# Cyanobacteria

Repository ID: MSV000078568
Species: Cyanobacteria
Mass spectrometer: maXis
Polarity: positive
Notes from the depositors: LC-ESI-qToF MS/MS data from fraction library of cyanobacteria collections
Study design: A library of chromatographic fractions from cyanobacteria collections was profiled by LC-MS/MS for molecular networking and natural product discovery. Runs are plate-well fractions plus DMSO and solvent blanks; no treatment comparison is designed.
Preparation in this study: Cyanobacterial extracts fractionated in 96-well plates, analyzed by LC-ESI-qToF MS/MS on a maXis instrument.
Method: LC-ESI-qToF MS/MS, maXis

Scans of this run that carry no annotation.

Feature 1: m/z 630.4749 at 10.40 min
mz:146.1254 height:72
mz:214.1508 height:67
mz:223.1122 height:74
mz:226.9502 height:200
mz:241.1995 height:72
mz:279.1428 height:70
mz:293.2837 height:70
mz:302.2520 height:67
mz:348.2896 height:90
mz:362.9259 height:120
mz:430.9156 height:118
mz:459.3459 height:68
mz:489.3267 height:97
mz:561.5146 height:79
mz:615.4941 height:70
mz:627.4457 height:71
mz:628.4551 height:93
mz:630.4667 height:999

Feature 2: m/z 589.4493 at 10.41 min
mz:143.1139 height:439
mz:173.1939 height:413
mz:184.9270 height:500
mz:218.1212 height:431
mz:243.1706 height:439
mz:252.9416 height:827
mz:277.3451 height:405
mz:335.3496 height:482
mz:354.9720 height:413
mz:377.2738 height:654
mz:431.0217 height:517
mz:463.3950 height:999
mz:509.4220 height:465
mz:520.5356 height:422
mz:547.1277 height:439
mz:574.2391 height:456
mz:574.6064 height:534
mz:587.5476 height:861

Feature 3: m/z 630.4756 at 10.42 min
mz:146.1461 height:548
mz:158.9978 height:924
mz:177.1260 height:591
mz:227.0003 height:999
mz:266.2273 height:569
mz:275.2941 height:537
mz:363.0026 height:645
mz:374.3703 height:580
mz:430.4682 height:537
mz:430.9991 height:913
mz:464.3211 height:634
mz:467.4767 height:784
mz:516.4619 height:548
mz:566.9448 height:569
mz:567.0026 height:763
mz:627.5474 height:677
mz:628.6088 height:999
mz:628.6530 height:591

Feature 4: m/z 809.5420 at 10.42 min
mz:158.9951 height:308
mz:185.0793 height:404
mz:242.9805 height:229
mz:277.2873 height:241
mz:313.3419 height:266
mz:385.2642 height:366
mz:497.4122 height:595
mz:569.4484 height:624
mz:587.5258 height:245
mz:679.5729 height:241
mz:697.5936 height:254
mz:721.6029 height:999
mz:722.6039 height:687
mz:723.5936 height:250
mz:791.7031 height:358
mz:792.6946 height:262
mz:807.6741 height:570
mz:807.7104 height:408

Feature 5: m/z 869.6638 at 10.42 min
mz:216.1043 height:360
mz:226.9980 height:904
mz:405.3472 height:625
mz:431.0024 height:557
mz:452.3496 height:591
mz:463.4020 height:877
mz:464.4128 height:408
mz:465.4109 height:408
mz:494.6991 height:381
mz:499.0018 height:618
mz:569.4550 height:374
mz:644.6080 height:401
mz:735.9232 height:367
mz:805.6863 height:435
mz:865.7795 height:387
mz:866.7444 height:415
mz:867.7834 height:999
mz:867.8513 height:551

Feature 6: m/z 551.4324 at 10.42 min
mz:156.1761 height:70
mz:305.2316 height:70
mz:318.2665 height:73
mz:328.0503 height:70
mz:330.3141 height:77
mz:377.3758 height:72
mz:418.9607 height:93
mz:419.4266 height:72
mz:435.9646 height:75
mz:466.4074 height:72
mz:509.4224 height:999
mz:509.5190 height:73
mz:510.4265 height:287
mz:511.4407 height:80
mz:532.9354 height:72
mz:548.7628 height:85
mz:549.4619 height:77
mz:549.5644 height:107

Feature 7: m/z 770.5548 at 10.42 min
mz:109.1322 height:193
mz:226.9993 height:661
mz:236.1979 height:201
mz:287.2989 height:212
mz:294.9926 height:316
mz:314.3491 height:264
mz:362.9950 height:242
mz:402.3869 height:201
mz:414.3179 height:193
mz:419.3618 height:271
mz:431.0054 height:999
mz:467.4724 height:316
mz:499.0052 height:487
mz:504.4700 height:186
mz:566.9956 height:252
mz:767.6680 height:423
mz:768.6684 height:264
mz:768.7017 height:665

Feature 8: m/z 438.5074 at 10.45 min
mz:107.1266 height:377
mz:123.1662 height:357
mz:153.0508 height:459
mz:166.1809 height:408
mz:253.9990 height:449
mz:272.2231 height:520
mz:280.2876 height:479
mz:289.2851 height:459
mz:301.2955 height:948
mz:301.3404 height:357
mz:303.0911 height:449
mz:307.2422 height:459
mz:356.1833 height:377
mz:371.3146 height:999
mz:395.3901 height:439
mz:436.5229 height:326
mz:436.6714 height:347

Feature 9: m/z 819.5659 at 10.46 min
mz:190.0920 height:432
mz:226.9974 height:981
mz:229.1683 height:477
mz:252.2561 height:468
mz:415.8555 height:504
mz:419.3705 height:450
mz:479.7351 height:450
mz:494.4612 height:504
mz:522.7079 height:513
mz:528.4532 height:513
mz:569.3820 height:495
mz:635.5672 height:576
mz:812.9961 height:459
mz:815.6954 height:639
mz:815.7433 height:720
mz:816.6854 height:495
mz:816.7587 height:900
mz:817.7234 height:999

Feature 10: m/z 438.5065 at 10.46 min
mz:121.0956 height:685
mz:152.1884 height:536
mz:175.0008 height:999
mz:175.9947 height:790
mz:199.1333 height:641
mz:233.2746 height:716
mz:254.9275 height:641
mz:287.3468 height:581
mz:301.2299 height:596
mz:303.2538 height:775
mz:320.9248 height:716
mz:334.6911 height:775
mz:369.2371 height:596
mz:369.3021 height:999
mz:372.2436 height:790
mz:382.2867 height:820
mz:398.4337 height:551
mz:434.0233 height:596

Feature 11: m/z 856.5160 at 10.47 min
mz:137.1359 height:147
mz:175.1456 height:101
mz:209.2012 height:103
mz:227.0029 height:137
mz:242.9780 height:95
mz:290.2315 height:97
mz:360.3962 height:95
mz:419.3650 height:999
mz:420.3671 height:198
mz:447.3576 height:164
mz:469.3787 height:99
mz:497.3949 height:97
mz:559.5291 height:101
mz:642.4842 height:97
mz:657.6097 height:139
mz:853.6716 height:107
mz:853.7165 height:95
mz:854.7819 height:103

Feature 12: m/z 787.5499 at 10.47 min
mz:226.9993 height:666
mz:231.2244 height:387
mz:368.2871 height:387
mz:375.3345 height:411
mz:390.3401 height:550
mz:417.3543 height:372
mz:419.3651 height:790
mz:431.0062 height:519
mz:431.0888 height:411
mz:449.1230 height:387
mz:494.6679 height:496
mz:514.9899 height:403
mz:567.0150 height:379
mz:596.0023 height:372
mz:770.0468 height:418
mz:784.7382 height:999
mz:785.6740 height:604
mz:785.7365 height:798

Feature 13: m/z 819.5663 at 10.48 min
mz:204.1603 height:441
mz:226.9995 height:941
mz:229.1983 height:475
mz:266.0266 height:525
mz:353.9761 height:450
mz:371.2473 height:458
mz:431.0042 height:433
mz:495.2401 height:491
mz:525.9080 height:491
mz:647.9077 height:450
mz:785.7223 height:500
mz:793.8181 height:433
mz:815.7706 height:633
mz:816.2276 height:525
mz:816.6525 height:575
mz:816.6991 height:641
mz:816.7711 height:591
mz:817.7459 height:999

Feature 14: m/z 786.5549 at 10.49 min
mz:139.1027 height:229
mz:180.1024 height:229
mz:226.9989 height:802
mz:243.9995 height:270
mz:259.2221 height:257
mz:330.8937 height:229
mz:370.2242 height:215
mz:419.3678 height:458
mz:447.3869 height:275
mz:461.4193 height:215
mz:469.3699 height:257
mz:471.8997 height:215
mz:558.3856 height:220
mz:562.5267 height:224
mz:728.7084 height:229
mz:771.5603 height:229
mz:783.7158 height:284
mz:784.7281 height:999

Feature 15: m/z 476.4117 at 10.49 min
mz:137.0846 height:480
mz:138.1094 height:623
mz:172.2005 height:467
mz:182.9364 height:480
mz:183.1221 height:558
mz:216.9715 height:519
mz:235.0742 height:558
mz:311.3644 height:597
mz:363.0151 height:571
mz:399.3238 height:519
mz:414.4570 height:545
mz:420.3313 height:506
mz:452.9603 height:480
mz:472.9941 height:571
mz:473.4183 height:480
mz:473.4486 height:519
mz:474.4754 height:571
mz:474.5631 height:999

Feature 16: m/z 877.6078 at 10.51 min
mz:228.1960 height:349
mz:285.2495 height:337
mz:329.2959 height:441
mz:343.3713 height:341
mz:345.2986 height:354
mz:373.3392 height:509
mz:387.4068 height:488
mz:417.3856 height:632
mz:431.4576 height:411
mz:447.4603 height:405
mz:475.5019 height:488
mz:563.5908 height:999
mz:635.6454 height:766
mz:636.6425 height:390
mz:663.6838 height:713
mz:761.7975 height:362
mz:859.9434 height:596
mz:875.9595 height:449

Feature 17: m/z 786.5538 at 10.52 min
mz:227.0474 height:999
mz:332.3362 height:287
mz:406.4339 height:276
mz:419.4494 height:329
mz:420.4525 height:276
mz:437.5245 height:308
mz:452.6861 height:329
mz:508.7836 height:409
mz:512.4218 height:308
mz:547.5548 height:430
mz:548.5684 height:393
mz:669.7125 height:303
mz:702.7778 height:324
mz:753.3105 height:319
mz:782.8849 height:298
mz:783.8359 height:382
mz:784.8348 height:775
mz:784.8887 height:632

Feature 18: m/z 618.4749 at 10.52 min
mz:121.0835 height:43
mz:131.1277 height:42
mz:159.0374 height:85
mz:163.1828 height:48
mz:178.2058 height:55
mz:199.1802 height:47
mz:275.2232 height:42
mz:313.3107 height:41
mz:320.3871 height:74
mz:392.4451 height:41
mz:393.4428 height:42
mz:450.5079 height:91
mz:461.4939 height:60
mz:490.5561 height:44
mz:615.6747 height:68
mz:615.7349 height:999
mz:616.7372 height:586
mz:616.9556 height:45

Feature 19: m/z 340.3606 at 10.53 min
mz:107.1068 height:127
mz:125.1209 height:120
mz:126.1269 height:124
mz:156.1718 height:304
mz:184.2094 height:144
mz:185.8742 height:180
mz:191.8193 height:147
mz:212.2464 height:130
mz:222.2834 height:150
mz:262.9139 height:150
mz:298.0407 height:157
mz:303.3701 height:214
mz:306.3569 height:127
mz:317.2852 height:164
mz:321.3795 height:431
mz:335.3620 height:164
mz:336.9637 height:137
mz:338.4153 height:999

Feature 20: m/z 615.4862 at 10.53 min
mz:151.1046 height:297
mz:217.1714 height:375
mz:227.0018 height:369
mz:232.2215 height:291
mz:373.8216 height:321
mz:392.3581 height:333
mz:406.3864 height:291
mz:413.2956 height:291
mz:465.0138 height:321
mz:490.4435 height:684
mz:546.5703 height:529
mz:547.5118 height:303
mz:612.0596 height:999
mz:612.4998 height:297
mz:612.5526 height:434
mz:613.0758 height:594
mz:613.4710 height:416
mz:613.5607 height:678

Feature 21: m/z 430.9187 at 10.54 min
mz:84.0880 height:95
mz:90.9966 height:102
mz:158.9993 height:79
mz:226.9719 height:72
mz:227.0004 height:999
mz:228.0074 height:66
mz:228.9971 height:93
mz:254.9344 height:70
mz:311.3597 height:79
mz:346.8656 height:102
mz:387.2527 height:106
mz:414.2833 height:79
mz:428.3134 height:66
mz:428.3464 height:101
mz:428.3906 height:90
mz:428.4166 height:110
mz:428.8160 height:66
mz:429.4068 height:104

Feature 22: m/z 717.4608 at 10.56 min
mz:158.9690 height:60
mz:163.0403 height:118
mz:226.9491 height:86
mz:307.2306 height:63
mz:349.2012 height:372
mz:350.2094 height:93
mz:391.2473 height:80
mz:430.9172 height:90
mz:489.2468 height:274
mz:520.5928 height:72
mz:580.4854 height:83
mz:636.3642 height:66
mz:686.4125 height:69
mz:714.4663 height:62
mz:714.5235 height:110
mz:715.4466 height:144
mz:715.5392 height:72
mz:717.4552 height:999

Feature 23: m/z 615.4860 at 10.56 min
mz:151.0764 height:68
mz:158.9816 height:72
mz:205.0848 height:111
mz:269.9095 height:86
mz:349.2618 height:72
mz:373.1284 height:73
mz:394.2911 height:71
mz:439.1095 height:69
mz:532.5327 height:68
mz:571.4495 height:127
mz:582.3998 height:69
mz:582.9252 height:73
mz:586.9802 height:75
mz:611.9297 height:219
mz:612.4319 height:183
mz:613.3545 height:101
mz:613.4371 height:213
mz:615.4825 height:999

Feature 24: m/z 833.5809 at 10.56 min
mz:169.0540 height:116
mz:198.0827 height:119
mz:213.0784 height:123
mz:226.9522 height:386
mz:228.1478 height:117
mz:329.1628 height:172
mz:373.1855 height:229
mz:385.2285 height:126
mz:403.2497 height:134
mz:431.2836 height:145
mz:447.2699 height:172
mz:494.5655 height:248
mz:535.3196 height:128
mz:591.3466 height:214
mz:620.3820 height:181
mz:702.8629 height:123
mz:831.5812 height:160
mz:833.5788 height:999

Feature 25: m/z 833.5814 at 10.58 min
mz:158.9624 height:162
mz:184.0708 height:171
mz:226.9523 height:297
mz:257.1082 height:218
mz:318.1782 height:135
mz:345.1531 height:142
mz:359.2229 height:151
mz:387.2531 height:266
mz:431.2790 height:122
mz:593.3514 height:155
mz:634.8765 height:138
mz:702.8611 height:175
mz:815.5546 height:158
mz:829.4981 height:198
mz:830.5748 height:258
mz:831.5280 height:173
mz:831.5762 height:146
mz:833.5720 height:999

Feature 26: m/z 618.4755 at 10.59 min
mz:139.1137 height:115
mz:159.1143 height:102
mz:171.1167 height:99
mz:184.8816 height:97
mz:276.1956 height:102
mz:327.2193 height:106
mz:331.2232 height:104
mz:334.2357 height:99
mz:355.1952 height:132
mz:453.2859 height:106
mz:531.3936 height:102
mz:572.5201 height:117
mz:602.4535 height:119
mz:603.3378 height:99
mz:615.4789 height:504
mz:616.3840 height:119
mz:616.4863 height:677
mz:618.4705 height:999

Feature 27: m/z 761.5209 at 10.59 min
mz:126.0937 height:104
mz:151.0419 height:126
mz:294.9494 height:110
mz:331.1870 height:128
mz:333.0545 height:117
mz:368.2776 height:117
mz:397.3069 height:121
mz:409.2503 height:150
mz:451.2712 height:106
mz:467.2916 height:115
mz:494.5606 height:170
mz:551.3844 height:130
mz:643.5108 height:110
mz:691.4722 height:108
mz:693.8707 height:117
mz:758.5508 height:108
mz:759.5117 height:251
mz:761.5166 height:999

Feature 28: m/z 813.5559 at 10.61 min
mz:76.9047 height:114
mz:200.9633 height:90
mz:226.9537 height:135
mz:333.1780 height:90
mz:423.1615 height:94
mz:447.2814 height:92
mz:480.2440 height:119
mz:495.5712 height:99
mz:587.4567 height:119
mz:682.7515 height:95
mz:747.5774 height:150
mz:749.5069 height:95
mz:753.5248 height:167
mz:809.5213 height:107
mz:809.5748 height:94
mz:810.5473 height:335
mz:811.5437 height:272
mz:813.5489 height:999

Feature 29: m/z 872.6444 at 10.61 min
mz:226.9522 height:958
mz:284.8471 height:180
mz:285.1427 height:187
mz:307.2619 height:231
mz:323.2518 height:174
mz:362.9278 height:190
mz:424.4929 height:174
mz:430.9112 height:335
mz:522.5934 height:234
mz:705.4435 height:174
mz:747.4677 height:999
mz:748.4649 height:376
mz:794.4102 height:187
mz:859.5881 height:190
mz:869.5596 height:202
mz:869.6593 height:272
mz:870.6582 height:338
mz:872.6375 height:297

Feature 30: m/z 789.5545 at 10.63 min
mz:197.0787 height:66
mz:213.0702 height:50
mz:226.9533 height:57
mz:228.1519 height:67
mz:285.1287 height:104
mz:301.1265 height:69
mz:329.1606 height:62
mz:359.2201 height:62
mz:387.2498 height:89
mz:403.2455 height:75
mz:413.2515 height:54
mz:475.3003 height:72
mz:547.3249 height:126
mz:561.3417 height:79
mz:589.3669 height:88
mz:771.5386 height:59
mz:786.5460 height:96
mz:789.5488 height:999

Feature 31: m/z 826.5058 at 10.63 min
mz:158.9689 height:39
mz:182.8985 height:28
mz:226.9533 height:41
mz:316.2095 height:32
mz:362.9306 height:35
mz:404.2543 height:32
mz:405.2614 height:174
mz:406.2704 height:50
mz:410.2092 height:30
mz:410.2654 height:51
mz:419.2819 height:64
mz:444.2820 height:30
mz:567.3995 height:34
mz:664.5217 height:29
mz:790.5485 height:44
mz:823.5371 height:83
mz:824.5493 height:79
mz:826.5017 height:999

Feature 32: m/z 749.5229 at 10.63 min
mz:329.2419 height:37
mz:494.5646 height:44
mz:495.3235 height:35
mz:495.5658 height:32
mz:508.5794 height:33
mz:522.5970 height:30
mz:643.4132 height:29
mz:644.4277 height:50
mz:709.3774 height:118
mz:710.3813 height:93
mz:712.3767 height:59
mz:715.5605 height:32
mz:745.5220 height:48
mz:746.8450 height:113
mz:747.5003 height:35
mz:747.5825 height:83
mz:747.8514 height:94
mz:749.5172 height:999

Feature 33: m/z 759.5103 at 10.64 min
mz:258.1475 height:99
mz:278.2113 height:140
mz:308.0609 height:99
mz:349.2206 height:125
mz:386.2744 height:269
mz:387.2676 height:152
mz:408.2544 height:277
mz:444.2257 height:284
mz:519.8752 height:101
mz:522.6015 height:107
mz:536.3364 height:111
mz:592.8176 height:107
mz:725.9603 height:109
mz:742.5645 height:109
mz:756.5308 height:152
mz:757.0327 height:103
mz:757.5389 height:158
mz:759.5070 height:999

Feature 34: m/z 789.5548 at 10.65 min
mz:226.9500 height:67
mz:241.1082 height:96
mz:285.1292 height:108
mz:329.1583 height:100
mz:362.9232 height:98
mz:387.2484 height:101
mz:413.2510 height:86
mz:431.2734 height:75
mz:442.3076 height:70
mz:547.3374 height:99
mz:548.3287 height:83
mz:575.3510 height:86
mz:687.4315 height:80
mz:771.5397 height:73
mz:786.0475 height:96
mz:786.5441 height:121
mz:787.5588 height:79
mz:789.5490 height:999

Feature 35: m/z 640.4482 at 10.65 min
mz:160.9695 height:53
mz:175.1354 height:56
mz:182.0596 height:66
mz:237.1103 height:56
mz:272.2054 height:59
mz:294.9391 height:59
mz:301.2292 height:68
mz:330.2460 height:63
mz:350.1803 height:63
mz:357.1344 height:55
mz:384.2793 height:66
mz:471.2701 height:53
mz:535.6126 height:66
mz:575.4422 height:63
mz:605.4803 height:59
mz:637.4495 height:56
mz:638.6653 height:57
mz:640.4449 height:999

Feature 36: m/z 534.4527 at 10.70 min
mz:226.9516 height:90
mz:278.2108 height:78
mz:306.8989 height:94
mz:334.3377 height:97
mz:354.3745 height:80
mz:380.3523 height:87
mz:398.3667 height:89
mz:404.2942 height:78
mz:404.3302 height:77
mz:416.2682 height:75
mz:422.3229 height:90
mz:430.9266 height:87
mz:453.7899 height:95
mz:465.7789 height:78
mz:492.5505 height:75
mz:531.5286 height:186
mz:532.8560 height:75
mz:534.4482 height:999

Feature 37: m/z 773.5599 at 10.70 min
mz:226.9513 height:395
mz:294.9290 height:86
mz:313.2776 height:90
mz:362.9266 height:167
mz:430.9142 height:116
mz:438.5026 height:114
mz:494.5623 height:153
mz:498.2237 height:93
mz:498.9025 height:130
mz:523.5974 height:93
mz:631.4736 height:91
mz:634.8765 height:118
mz:670.6137 height:88
mz:707.4987 height:90
mz:770.5530 height:130
mz:770.8531 height:139
mz:771.5376 height:320
mz:773.5530 height:999

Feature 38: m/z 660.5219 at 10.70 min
mz:169.0977 height:67
mz:184.8924 height:67
mz:226.9536 height:179
mz:255.1128 height:88
mz:256.9531 height:68
mz:282.1000 height:74
mz:329.2706 height:80
mz:364.2754 height:70
mz:385.1733 height:71
mz:387.0383 height:68
mz:422.3270 height:76
mz:524.8291 height:91
mz:610.4753 height:68
mz:628.4882 height:301
mz:630.5075 height:79
mz:657.3882 height:118
mz:658.4691 height:121
mz:660.5176 height:999

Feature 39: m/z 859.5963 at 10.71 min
mz:158.9654 height:73
mz:226.9513 height:61
mz:276.2057 height:59
mz:362.9625 height:79
mz:438.5049 height:74
mz:439.5038 height:110
mz:456.8416 height:82
mz:477.3503 height:57
mz:494.5654 height:61
mz:522.5982 height:142
mz:573.3680 height:62
mz:659.5297 height:59
mz:791.5122 height:84
mz:793.5397 height:98
mz:855.5818 height:59
mz:856.6478 height:60
mz:857.7075 height:60
mz:859.5886 height:999

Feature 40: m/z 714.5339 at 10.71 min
mz:226.9522 height:83
mz:226.9842 height:57
mz:321.1700 height:95
mz:327.2302 height:55
mz:349.1999 height:54
mz:373.2470 height:58
mz:418.8542 height:52
mz:419.2802 height:116
mz:446.8817 height:59
mz:462.2128 height:65
mz:490.2480 height:51
mz:640.4306 height:49
mz:669.0790 height:55
mz:686.4290 height:61
mz:711.4603 height:86
mz:711.5102 height:66
mz:712.4893 height:89
mz:714.5294 height:999

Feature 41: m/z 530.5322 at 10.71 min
mz:150.0922 height:106
mz:218.0797 height:121
mz:226.9542 height:312
mz:268.9652 height:113
mz:306.2404 height:118
mz:334.1922 height:113
mz:334.2540 height:121
mz:360.1513 height:126
mz:361.1263 height:108
mz:419.8403 height:123
mz:429.3278 height:113
mz:464.3286 height:118
mz:498.8146 height:128
mz:499.3436 height:128
mz:527.2736 height:111
mz:527.4398 height:111
mz:528.5436 height:121
mz:530.5269 height:999

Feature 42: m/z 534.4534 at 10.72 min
mz:206.1559 height:40
mz:226.9525 height:157
mz:263.2625 height:42
mz:279.1976 height:87
mz:362.9288 height:129
mz:399.1817 height:41
mz:399.3686 height:72
mz:453.7904 height:51
mz:530.4637 height:41
mz:530.5273 height:103
mz:531.3877 height:87
mz:531.5336 height:220
mz:531.7064 height:44
mz:532.2388 height:43
mz:532.3771 height:102
mz:532.4808 height:55
mz:532.5345 height:103
mz:534.4497 height:999

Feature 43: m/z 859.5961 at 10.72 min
mz:158.9625 height:45
mz:226.9532 height:148
mz:280.8384 height:47
mz:388.8640 height:45
mz:419.2776 height:58
mz:420.2844 height:50
mz:438.5034 height:108
mz:439.5035 height:46
mz:441.3052 height:46
mz:494.5665 height:45
mz:495.5729 height:53
mz:498.8952 height:44
mz:522.5922 height:117
mz:856.5076 height:95
mz:856.5463 height:67
mz:856.6354 height:46
mz:857.5742 height:44
mz:859.5940 height:999

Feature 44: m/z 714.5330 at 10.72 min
mz:158.9675 height:36
mz:216.9208 height:35
mz:226.9493 height:49
mz:232.0215 height:38
mz:278.2112 height:56
mz:326.8743 height:39
mz:406.1732 height:36
mz:419.2795 height:121
mz:420.2788 height:49
mz:430.9229 height:37
mz:648.3565 height:37
mz:680.0514 height:36
mz:680.4175 height:41
mz:690.8978 height:39
mz:698.9127 height:36
mz:711.4196 height:44
mz:711.4811 height:63
mz:714.5288 height:999

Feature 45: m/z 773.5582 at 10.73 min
mz:158.9661 height:51
mz:205.2056 height:58
mz:226.9543 height:174
mz:362.9270 height:69
mz:372.1143 height:57
mz:403.2431 height:65
mz:430.9151 height:108
mz:498.9030 height:93
mz:499.9001 height:57
mz:566.8913 height:68
mz:567.8921 height:107
mz:578.2390 height:58
mz:645.3897 height:58
mz:646.4029 height:60
mz:769.5362 height:57
mz:770.5323 height:169
mz:771.5402 height:114
mz:773.5543 height:999

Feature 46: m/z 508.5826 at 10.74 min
mz:213.7673 height:27
mz:256.2675 height:55
mz:256.3113 height:45
mz:257.3076 height:30
mz:268.3068 height:28
mz:298.3049 height:30
mz:312.3221 height:28
mz:371.1616 height:33
mz:439.1705 height:28
mz:441.3062 height:44
mz:447.3367 height:27
mz:450.6718 height:35
mz:476.3037 height:28
mz:476.4519 height:54
mz:485.8791 height:28
mz:488.4571 height:32
mz:506.5616 height:61
mz:508.5825 height:999

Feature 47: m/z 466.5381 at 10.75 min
mz:99.1154 height:49
mz:206.2616 height:44
mz:224.9177 height:43
mz:226.9530 height:50
mz:242.9188 height:43
mz:243.2907 height:47
mz:259.0661 height:42
mz:260.9784 height:42
mz:282.3243 height:49
mz:362.9251 height:98
mz:381.2552 height:48
mz:399.2176 height:49
mz:447.3956 height:51
mz:454.1126 height:47
mz:463.7805 height:70
mz:464.3206 height:47
mz:464.5164 height:89
mz:466.5358 height:999

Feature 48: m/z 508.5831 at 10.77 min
mz:158.9714 height:38
mz:180.1399 height:32
mz:189.1347 height:32
mz:226.9550 height:37
mz:228.0329 height:30
mz:256.2655 height:123
mz:257.3011 height:28
mz:283.1505 height:29
mz:284.2930 height:53
mz:306.8940 height:32
mz:406.6945 height:30
mz:409.1380 height:30
mz:439.1473 height:36
mz:441.2939 height:38
mz:453.7817 height:30
mz:506.3215 height:45
mz:506.5465 height:29
mz:508.5797 height:999

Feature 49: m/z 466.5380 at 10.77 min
mz:129.9934 height:83
mz:171.8334 height:72
mz:223.2198 height:64
mz:226.9527 height:57
mz:242.2826 height:60
mz:332.8333 height:67
mz:352.3885 height:63
mz:369.1147 height:57
mz:399.2292 height:65
mz:413.8120 height:72
mz:427.3061 height:60
mz:431.7682 height:67
mz:463.2927 height:61
mz:463.7759 height:94
mz:464.3160 height:134
mz:464.3531 height:67
mz:464.5170 height:83
mz:466.5353 height:999

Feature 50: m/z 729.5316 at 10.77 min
mz:158.9633 height:73
mz:226.9551 height:94
mz:242.2953 height:79
mz:252.8762 height:81
mz:320.8618 height:73
mz:474.2819 height:76
mz:477.3462 height:91
mz:494.5723 height:95
mz:543.3082 height:75
mz:629.4284 height:76
mz:661.4968 height:76
mz:686.4495 height:134
mz:698.4757 height:75
mz:726.5452 height:85
mz:727.3906 height:78
mz:727.4697 height:104
mz:727.5267 height:540
mz:729.5282 height:999

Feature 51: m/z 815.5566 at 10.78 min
mz:226.9526 height:209
mz:239.2356 height:91
mz:243.0858 height:102
mz:400.8291 height:96
mz:413.2625 height:96
mz:442.2586 height:102
mz:448.3766 height:87
mz:494.5639 height:131
mz:512.2542 height:93
mz:585.2889 height:87
mz:627.4377 height:94
mz:748.6361 height:91
mz:751.5003 height:111
mz:759.4767 height:89
mz:811.5343 height:136
mz:812.5319 height:323
mz:813.5466 height:332
mz:815.5586 height:999

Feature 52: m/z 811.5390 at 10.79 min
mz:130.0410 height:51
mz:146.1222 height:50
mz:200.9554 height:45
mz:316.2376 height:50
mz:320.1562 height:43
mz:357.2483 height:45
mz:399.3123 height:46
mz:435.2893 height:53
mz:481.7511 height:46
mz:751.5101 height:159
mz:752.5050 height:55
mz:753.5157 height:53
mz:791.5387 height:50
mz:807.5119 height:46
mz:808.5322 height:69
mz:808.6307 height:53
mz:809.5439 height:150
mz:811.5331 height:999

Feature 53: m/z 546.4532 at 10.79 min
mz:95.0861 height:68
mz:111.1329 height:68
mz:159.1469 height:71
mz:179.1849 height:65
mz:184.8957 height:71
mz:226.9661 height:82
mz:233.2260 height:67
mz:252.2320 height:74
mz:254.2807 height:67
mz:255.2113 height:67
mz:260.2417 height:146
mz:367.3274 height:67
mz:526.4737 height:71
mz:530.4641 height:77
mz:544.1567 height:67
mz:544.5107 height:87
mz:544.8718 height:71
mz:546.4496 height:999

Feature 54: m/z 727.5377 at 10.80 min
mz:151.0754 height:63
mz:158.9662 height:66
mz:226.9555 height:90
mz:230.0462 height:68
mz:318.9184 height:76
mz:320.8642 height:68
mz:475.4175 height:66
mz:494.5529 height:75
mz:601.3853 height:141
mz:634.7078 height:72
mz:641.7454 height:77
mz:658.5012 height:66
mz:685.4330 height:189
mz:685.5358 height:63
mz:686.4402 height:113
mz:687.4532 height:82
mz:725.5024 height:66
mz:727.5305 height:999

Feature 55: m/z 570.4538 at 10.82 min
mz:158.9626 height:41
mz:201.8130 height:36
mz:209.1172 height:34
mz:226.9543 height:60
mz:227.9562 height:70
mz:244.1661 height:39
mz:280.8944 height:36
mz:338.3038 height:37
mz:352.9035 height:36
mz:371.1610 height:37
mz:430.9115 height:52
mz:433.1577 height:42
mz:530.5171 height:51
mz:530.6503 height:37
mz:540.3567 height:40
mz:568.0529 height:45
mz:568.3599 height:35
mz:570.4503 height:999

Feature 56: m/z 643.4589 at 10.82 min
mz:324.3242 height:17
mz:349.1953 height:22
mz:349.2423 height:19
mz:362.9203 height:28
mz:371.1613 height:30
mz:373.2273 height:17
mz:435.3014 height:17
mz:509.8916 height:19
mz:531.3379 height:19
mz:565.0312 height:20
mz:572.4556 height:32
mz:639.9359 height:27
mz:640.4434 height:384
mz:640.9468 height:295
mz:641.0739 height:23
mz:641.4442 height:147
mz:641.9445 height:43
mz:643.4539 height:999

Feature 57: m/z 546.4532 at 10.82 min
mz:107.0903 height:108
mz:156.0692 height:102
mz:217.1959 height:108
mz:252.2300 height:129
mz:253.2313 height:145
mz:260.2362 height:248
mz:300.2697 height:101
mz:340.3564 height:101
mz:348.2922 height:129
mz:366.1382 height:106
mz:366.2932 height:459
mz:494.4285 height:116
mz:512.4453 height:291
mz:513.4424 height:153
mz:530.4590 height:999
mz:531.4608 height:248
mz:544.5378 height:158
mz:546.4502 height:809

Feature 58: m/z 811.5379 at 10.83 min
mz:146.1207 height:85
mz:170.1237 height:74
mz:185.0573 height:76
mz:200.9800 height:74
mz:226.9497 height:127
mz:337.0277 height:77
mz:379.9228 height:82
mz:387.3354 height:79
mz:641.4574 height:86
mz:751.5135 height:85
mz:752.5145 height:138
mz:753.6027 height:87
mz:763.9290 height:76
mz:766.5435 height:83
mz:767.6733 height:76
mz:808.5025 height:77
mz:809.5459 height:157
mz:811.5333 height:999

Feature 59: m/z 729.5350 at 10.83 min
mz:158.9586 height:122
mz:181.0916 height:100
mz:362.9317 height:89
mz:432.3215 height:88
mz:475.2565 height:88
mz:494.5750 height:179
mz:558.3865 height:122
mz:592.8098 height:197
mz:640.4650 height:105
mz:660.5121 height:130
mz:661.8560 height:89
mz:671.3860 height:95
mz:685.4332 height:236
mz:685.4912 height:95
mz:726.8064 height:91
mz:727.4675 height:209
mz:727.5272 height:745
mz:729.5325 height:999

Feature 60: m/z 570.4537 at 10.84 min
mz:156.1763 height:39
mz:226.9530 height:142
mz:228.9593 height:45
mz:358.2091 height:44
mz:359.9965 height:41
mz:362.9273 height:116
mz:363.9373 height:61
mz:386.2675 height:51
mz:430.9117 height:53
mz:431.9249 height:39
mz:439.1641 height:40
mz:460.3323 height:40
mz:498.9389 height:58
mz:530.5249 height:145
mz:567.4278 height:47
mz:567.4940 height:55
mz:568.3902 height:40
mz:570.4501 height:999

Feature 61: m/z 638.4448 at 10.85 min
mz:175.1408 height:168
mz:184.8870 height:296
mz:203.1099 height:187
mz:226.9527 height:417
mz:251.2024 height:234
mz:262.2106 height:165
mz:272.7048 height:168
mz:344.1336 height:190
mz:359.2531 height:165
mz:362.9252 height:461
mz:430.9176 height:388
mz:507.1460 height:220
mz:570.4492 height:999
mz:571.4482 height:626
mz:572.4722 height:179
mz:606.9067 height:183
mz:635.4424 height:388
mz:636.4274 height:278

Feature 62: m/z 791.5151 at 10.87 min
mz:153.0665 height:29
mz:194.0622 height:31
mz:226.9530 height:60
mz:329.1592 height:52
mz:385.2944 height:90
mz:401.2758 height:28
mz:465.3246 height:31
mz:497.3011 height:33
mz:501.8420 height:31
mz:532.4456 height:31
mz:596.4526 height:28
mz:621.9753 height:28
mz:659.4103 height:37
mz:660.4129 height:40
mz:675.5058 height:29
mz:762.4030 height:33
mz:789.5445 height:97
mz:791.5093 height:999

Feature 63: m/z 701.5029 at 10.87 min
mz:158.9651 height:351
mz:226.9527 height:566
mz:227.9532 height:114
mz:294.8748 height:110
mz:362.9286 height:247
mz:430.9171 height:710
mz:493.3465 height:132
mz:494.5659 height:170
mz:498.9033 height:279
mz:530.9131 height:112
mz:571.3626 height:854
mz:572.3649 height:283
mz:573.3631 height:155
mz:630.4619 height:144
mz:698.4950 height:241
mz:698.9918 height:191
mz:699.4817 height:116
mz:701.5004 height:999

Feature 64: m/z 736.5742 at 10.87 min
mz:160.9723 height:101
mz:206.0674 height:116
mz:226.9512 height:257
mz:243.1264 height:103
mz:362.9299 height:120
mz:409.2551 height:103
mz:419.2864 height:148
mz:430.9194 height:411
mz:448.3517 height:96
mz:461.2943 height:173
mz:494.5658 height:306
mz:533.4424 height:96
mz:565.4444 height:135
mz:566.2728 height:103
mz:707.4450 height:118
mz:733.4834 height:135
mz:733.5399 height:122
mz:736.5702 height:999

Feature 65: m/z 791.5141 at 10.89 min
mz:121.1023 height:69
mz:139.1090 height:71
mz:214.1774 height:64
mz:226.9556 height:143
mz:385.2968 height:197
mz:414.7836 height:66
mz:420.8764 height:66
mz:421.1826 height:62
mz:539.3170 height:62
mz:659.4102 height:143
mz:660.4069 height:80
mz:661.4288 height:85
mz:749.5585 height:67
mz:750.5546 height:74
mz:787.5228 height:62
mz:788.5153 height:88
mz:789.5469 height:177
mz:791.5071 height:999

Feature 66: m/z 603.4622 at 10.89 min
mz:100.0763 height:107
mz:121.0989 height:93
mz:146.1232 height:103
mz:158.9626 height:136
mz:194.0812 height:84
mz:219.1329 height:84
mz:226.9533 height:218
mz:231.9363 height:97
mz:268.2965 height:90
mz:401.2750 height:97
mz:401.9409 height:95
mz:404.3180 height:101
mz:498.9255 height:107
mz:534.4469 height:97
mz:588.4960 height:158
mz:600.5013 height:95
mz:601.6015 height:90
mz:603.4591 height:999

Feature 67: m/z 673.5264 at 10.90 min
mz:226.9537 height:106
mz:243.9558 height:60
mz:265.1055 height:66
mz:265.1411 height:60
mz:332.2560 height:61
mz:392.2661 height:60
mz:404.9328 height:66
mz:417.2552 height:77
mz:438.5066 height:86
mz:504.9616 height:62
mz:540.8774 height:65
mz:602.5072 height:69
mz:617.4515 height:70
mz:640.4431 height:170
mz:640.9407 height:61
mz:669.9819 height:66
mz:671.4906 height:185
mz:673.5216 height:999

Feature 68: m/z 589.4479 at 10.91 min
mz:98.0317 height:77
mz:156.0817 height:92
mz:158.9662 height:75
mz:215.0926 height:73
mz:252.8787 height:84
mz:317.9347 height:75
mz:345.2565 height:73
mz:361.2281 height:71
mz:454.8371 height:75
mz:494.5631 height:73
mz:510.5616 height:71
mz:554.3926 height:82
mz:557.5079 height:77
mz:559.2617 height:77
mz:587.3019 height:84
mz:587.4242 height:194
mz:587.5283 height:82
mz:589.4434 height:999

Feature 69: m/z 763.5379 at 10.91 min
mz:226.9521 height:73
mz:231.1792 height:53
mz:284.8099 height:49
mz:315.1980 height:48
mz:332.8111 height:49
mz:351.1788 height:51
mz:438.5124 height:65
mz:465.3835 height:48
mz:522.6038 height:60
mz:556.8579 height:65
mz:576.6790 height:51
mz:731.5446 height:51
mz:749.5621 height:74
mz:759.5577 height:74
mz:760.5569 height:75
mz:761.5123 height:74
mz:761.6013 height:338
mz:763.5308 height:999

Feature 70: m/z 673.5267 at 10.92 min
mz:158.9666 height:109
mz:258.8382 height:94
mz:362.9471 height:87
mz:367.2014 height:82
mz:415.2886 height:165
mz:419.2910 height:84
mz:420.2397 height:85
mz:420.3049 height:82
mz:422.2081 height:82
mz:585.8273 height:105
mz:605.4753 height:84
mz:605.5341 height:91
mz:618.1734 height:93
mz:634.9631 height:113
mz:640.9464 height:144
mz:670.4578 height:164
mz:671.4838 height:102
mz:673.5234 height:999

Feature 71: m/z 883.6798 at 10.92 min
mz:150.0994 height:79
mz:157.0677 height:78
mz:217.0728 height:79
mz:226.9523 height:122
mz:362.9275 height:109
mz:425.3416 height:79
mz:430.9036 height:96
mz:444.1976 height:81
mz:550.6135 height:88
mz:609.2807 height:134
mz:819.4944 height:109
mz:852.5283 height:88
mz:879.5798 height:79
mz:881.5184 height:119
mz:881.5728 height:131
mz:881.6198 height:132
mz:881.7040 height:121
mz:883.6727 height:999

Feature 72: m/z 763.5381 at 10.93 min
mz:150.0483 height:46
mz:170.0927 height:48
mz:212.1554 height:47
mz:264.1992 height:49
mz:319.2575 height:66
mz:362.9266 height:74
mz:513.4119 height:58
mz:522.5997 height:75
mz:523.6019 height:73
mz:551.3425 height:49
mz:592.4105 height:47
mz:630.4689 height:49
mz:731.5392 height:66
mz:732.3592 height:47
mz:759.5496 height:50
mz:761.5294 height:74
mz:761.6033 height:168
mz:763.5314 height:999

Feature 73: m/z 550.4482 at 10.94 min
mz:109.1013 height:58
mz:222.0706 height:65
mz:225.1906 height:54
mz:226.9551 height:50
mz:292.2390 height:52
mz:298.9234 height:49
mz:329.1984 height:60
mz:365.1996 height:57
mz:367.2054 height:74
mz:419.2900 height:55
mz:490.4142 height:90
mz:492.5813 height:54
mz:508.5490 height:123
mz:530.4589 height:50
mz:536.5112 height:50
mz:547.4430 height:75
mz:548.4466 height:101
mz:550.4445 height:999

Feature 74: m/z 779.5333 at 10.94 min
mz:226.9510 height:52
mz:242.9212 height:40
mz:277.1853 height:36
mz:341.1561 height:47
mz:480.2561 height:45
mz:553.3312 height:68
mz:554.3320 height:43
mz:595.3800 height:47
mz:609.3990 height:43
mz:661.4406 height:59
mz:691.4337 height:46
mz:692.4426 height:54
mz:775.5322 height:808
mz:775.8873 height:52
mz:776.5367 height:999
mz:776.7166 height:41
mz:777.5408 height:427
mz:779.5247 height:238
